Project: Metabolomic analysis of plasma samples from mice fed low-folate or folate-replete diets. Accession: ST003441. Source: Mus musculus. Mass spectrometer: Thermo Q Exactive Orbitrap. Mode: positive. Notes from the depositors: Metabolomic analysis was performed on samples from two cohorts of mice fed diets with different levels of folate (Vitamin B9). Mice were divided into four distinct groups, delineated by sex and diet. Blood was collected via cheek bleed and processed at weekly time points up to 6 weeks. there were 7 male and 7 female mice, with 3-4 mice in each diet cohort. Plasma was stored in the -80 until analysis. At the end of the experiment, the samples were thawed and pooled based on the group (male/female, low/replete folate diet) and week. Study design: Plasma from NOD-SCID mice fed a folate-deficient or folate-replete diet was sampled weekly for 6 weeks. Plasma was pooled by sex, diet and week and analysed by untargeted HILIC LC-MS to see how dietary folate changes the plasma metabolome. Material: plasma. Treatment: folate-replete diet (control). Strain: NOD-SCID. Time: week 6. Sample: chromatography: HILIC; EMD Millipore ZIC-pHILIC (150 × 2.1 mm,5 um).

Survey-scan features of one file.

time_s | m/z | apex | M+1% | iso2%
105 | 84.508 | 1.5e6 | - | -
105 | 794.603 | 1.4e6 | - | -
105 | 315.174 | 1.2e6 | - | -
106 | 135.102 | 4.9e6 | - | -
106 | 239.164 | 4.2e6 | 13 | -
106 | 254.248 | 1.7e6 | 22 | -
106 | 800.614 | 1.1e6 | 57 | -
107 | 570.350 | 3.3e6 | - | -
107 | 585.271 | 1.9e6 | 54 | -
108 | 548.373 | 2.6e6 | 39 | -
108 | 550.388 | 2.1e6 | 30 | -
108 | 426.357 | 2.0e6 | 36 | -
109 | 546.357 | 1.5e7 | 32 | -
109 | 280.136 | 5.1e6 | 20 | -
109 | 526.292 | 2.0e6 | 37 | -
110 | 524.371 | 1.4e8 | 28 | 5
110 | 544.340 | 8.7e7 | 31 | -
110 | 522.356 | 8.3e7 | 27 | -
110 | 568.339 | 5.4e7 | 33 | -
110 | 184.073 | 2.0e7 | 6 | -
110 | 87.399 | 2.9e6 | - | -
110 | 538.387 | 1.8e6 | 28 | -
112 | 496.340 | 2.9e8 | 27 | -
112 | 520.340 | 2.9e8 | 28 | -
112 | 191.164 | 1.2e7 | 12 | 5
112 | 510.355 | 4.1e6 | 31 | -
112 | 115.112 | 3.6e6 | - | -
112 | 125.000 | 3.1e6 | - | -
112 | 228.196 | 3.0e6 | 15 | -
112 | 502.293 | 2.1e6 | 37 | -
112 | 543.327 | 1.4e6 | - | -
112 | 158.154 | 1.3e6 | - | -
113 | 518.323 | 5.1e6 | 30 | -
113 | 614.354 | 1.9e6 | - | -
113 | 454.292 | 1.7e6 | - | -
113 | 296.131 | 1.4e6 | - | -
114 | 482.324 | 3.0e6 | - | -
114 | 478.292 | 2.7e6 | 27 | -
114 | 496.302 | 1.9e6 | - | -
115 | 542.323 | 4.2e6 | - | -
115 | 237.148 | 2.4e6 | 22 | -
115 | 269.099 | 1.7e6 | - | -
115 | 400.341 | 1.6e6 | - | -
115 | 255.159 | 1.2e6 | - | -
115 | 101.060 | 1.2e6 | - | -
115 | 496.370 | 1.1e6 | - | -
115 | 508.339 | 1.1e6 | - | -
116 | 127.012 | 1.5e7 | - | -
116 | 494.324 | 8.3e6 | 31 | -
116 | 613.350 | 4.5e6 | - | -
116 | 615.347 | 1.4e6 | 57 | -
116 | 128.062 | 1.2e6 | - | -
116 | 480.309 | 1.1e6 | - | -
117 | 239.097 | 4.8e6 | - | -
117 | 252.078 | 2.6e6 | - | -
117 | 254.212 | 1.3e6 | - | -
117 | 236.094 | 1.3e6 | - | -
117 | 116.062 | 1.1e6 | - | -
117 | 564.358 | 1.1e6 | - | -
119 | 238.099 | 1.2e9 | 14 | 32
119 | 115.054 | 2.4e6 | - | -
119 | 240.083 | 2.3e6 | - | -
119 | 241.094 | 2.0e6 | - | -
119 | 468.308 | 1.3e6 | - | -
119 | 239.995 | 1.1e6 | - | -
120 | 220.089 | 1.2e7 | 15 | 33
120 | 149.023 | 2.0e6 | - | -
120 | 991.670 | 1.5e6 | - | -
121 | 238.089 | 5.4e6 | - | -
121 | 135.102 | 5.1e6 | - | -
121 | 238.115 | 3.2e6 | - | -
121 | 476.306 | 2.6e6 | 35 | -
121 | 152.026 | 2.4e6 | - | -
121 | 238.119 | 1.6e6 | - | -
121 | 154.023 | 1.1e6 | - | -
121 | 238.076 | 1.1e6 | - | -
122 | 235.090 | 7.8e6 | - | -
122 | 432.280 | 4.9e6 | 18 | -
122 | 165.010 | 3.1e6 | - | -
122 | 238.005 | 2.5e6 | - | -
122 | 165.047 | 2.1e6 | - | -
122 | 151.031 | 1.7e6 | - | -
122 | 191.044 | 1.4e6 | - | -
122 | 129.070 | 1.3e6 | - | -
123 | 163.031 | 4.8e6 | 12 | -
123 | 166.042 | 4.0e6 | 14 | -
123 | 149.117 | 1.8e6 | - | -
123 | 116.062 | 1.3e6 | - | -
123 | 167.007 | 1.2e6 | - | -
124 | 207.057 | 1.5e8 | 13 | 32
124 | 125.015 | 9.0e7 | 7 | 32
124 | 388.254 | 8.0e6 | 16 | -
124 | 189.047 | 3.8e6 | - | -
124 | 236.084 | 2.9e6 | 19 | -
124 | 198.185 | 1.9e6 | - | -
124 | 128.062 | 1.8e6 | - | -
124 | 141.010 | 1.6e6 | - | -
124 | 371.227 | 1.2e6 | - | -
125 | 224.084 | 4.5e8 | 13 | 32
125 | 254.094 | 6.4e7 | - | -
125 | 179.062 | 3.7e7 | 13 | 31
125 | 226.180 | 3.3e7 | 16 | -
125 | 256.091 | 2.2e7 | - | -
125 | 244.191 | 1.2e7 | 13 | -
125 | 222.068 | 7.2e6 | 13 | 39
125 | 206.073 | 4.8e6 | 21 | 28
125 | 467.267 | 3.9e6 | 26 | 43
125 | 180.175 | 2.1e6 | - | -
125 | 267.116 | 2.0e6 | - | -
125 | 193.144 | 1.5e6 | - | -
125 | 323.206 | 1.4e6 | - | -
125 | 200.128 | 1.4e6 | - | -
127 | 89.060 | 1.0e7 | - | -
127 | 130.086 | 3.1e6 | - | -
127 | 225.082 | 2.0e6 | - | -
127 | 533.326 | 1.5e6 | 45 | -
127 | 165.028 | 1.5e6 | - | -
127 | 168.039 | 1.1e6 | - | -
128 | 135.102 | 7.4e7 | 8 | -
128 | 344.228 | 9.4e6 | 16 | 37
128 | 73.065 | 6.6e6 | 5 | -
128 | 114.091 | 5.5e6 | - | -
128 | 237.106 | 5.5e6 | - | -
128 | 117.091 | 4.4e6 | - | -
128 | 327.201 | 3.3e6 | - | -
128 | 152.128 | 2.1e6 | - | -
129 | 480.277 | 1.2e6 | - | -
130 | 253.100 | 2.4e7 | 10 | 39
130 | 300.201 | 1.2e7 | 12 | -
130 | 283.175 | 1.1e7 | 10 | -
130 | 251.085 | 7.3e6 | 11 | -
130 | 212.164 | 3.9e6 | - | -
130 | 257.094 | 2.8e6 | - | -
130 | 516.299 | 1.3e6 | - | -
130 | 380.256 | 1.2e6 | - | -
131 | 302.196 | 2.2e8 | 16 | 2
131 | 239.149 | 5.2e7 | 10 | 1
131 | 248.222 | 1.7e7 | 16 | -
131 | 256.175 | 6.2e6 | 12 | -
131 | 223.052 | 5.3e6 | 14 | 29
131 | 430.126 | 4.3e6 | - | -
131 | 265.164 | 3.1e6 | - | -
131 | 133.086 | 2.5e6 | - | -
131 | 310.201 | 2.1e6 | - | -
131 | 222.059 | 1.6e6 | - | -
131 | 400.151 | 1.4e6 | - | -
131 | 432.122 | 1.4e6 | - | -
131 | 102.091 | 1.3e6 | - | -
131 | 177.112 | 1.3e6 | - | -
132 | 414.131 | 5.5e7 | 20 | 29
132 | 218.102 | 1.2e7 | - | -
132 | 130.050 | 4.9e6 | - | -
132 | 172.060 | 2.0e6 | - | -
132 | 198.149 | 1.6e6 | - | -
132 | 270.089 | 1.2e6 | - | -
132 | 176.092 | 1.2e6 | - | -
132 | 274.184 | 1.1e6 | - | -
132 | 441.178 | 1.1e6 | - | -
134 | 402.212 | 1.7e6 | - | -
134 | 833.424 | 1.3e6 | 100 | -
135 | 827.748 | 2.8e6 | 113 | -
138 | 195.123 | 1.5e7 | 9 | -
138 | 177.047 | 5.7e6 | 10 | 34
138 | 205.042 | 5.2e6 | 12 | 28
139 | 240.079 | 1.4e8 | 13 | 32
139 | 247.166 | 2.8e6 | 14 | -
139 | 242.094 | 2.0e6 | 17 | 38
139 | 209.073 | 1.9e6 | 15 | 37
139 | 142.078 | 1.1e6 | 15 | -
139 | 226.099 | 1.1e6 | - | -
141 | 222.109 | 1.2e6 | - | -
142 | 195.057 | 1.3e7 | 12 | 29
143 | 221.111 | 1.6e8 | 13 | 4
143 | 151.031 | 2.7e6 | 14 | -
144 | 246.206 | 8.5e6 | 14 | -
145 | 163.087 | 1.1e6 | - | -
146 | 146.980 | 1.4e6 | - | -
149 | 181.026 | 1.1e6 | - | -
151 | 252.078 | 2.6e6 | - | -
151 | 138.091 | 1.1e6 | 10 | -
152 | 135.102 | 5.9e6 | - | -
156 | 125.071 | 2.7e6 | - | -
157 | 194.081 | 5.2e6 | 10 | -
158 | 151.097 | 4.8e6 | 8 | -
162 | 144.982 | 3.9e6 | - | -
168 | 238.063 | 2.7e6 | - | -
168 | 256.073 | 2.0e6 | 13 | 31
168 | 158.045 | 1.4e6 | - | -
170 | 202.180 | 1.4e8 | 12 | 1
174 | 204.087 | 3.2e6 | - | -
175 | 130.065 | 1.1e6 | - | -
176 | 124.059 | 2.6e6 | - | -
181 | 400.115 | 1.5e7 | 19 | 29
182 | 123.055 | 1.3e8 | 7 | -
183 | 431.129 | 5.3e6 | - | -
183 | 136.039 | 2.5e6 | - | -
184 | 154.050 | 3.0e6 | 7 | -
187 | 190.050 | 1.7e6 | 11 | -
188 | 430.126 | 2.4e7 | - | -
190 | 432.123 | 7.7e6 | 20 | -
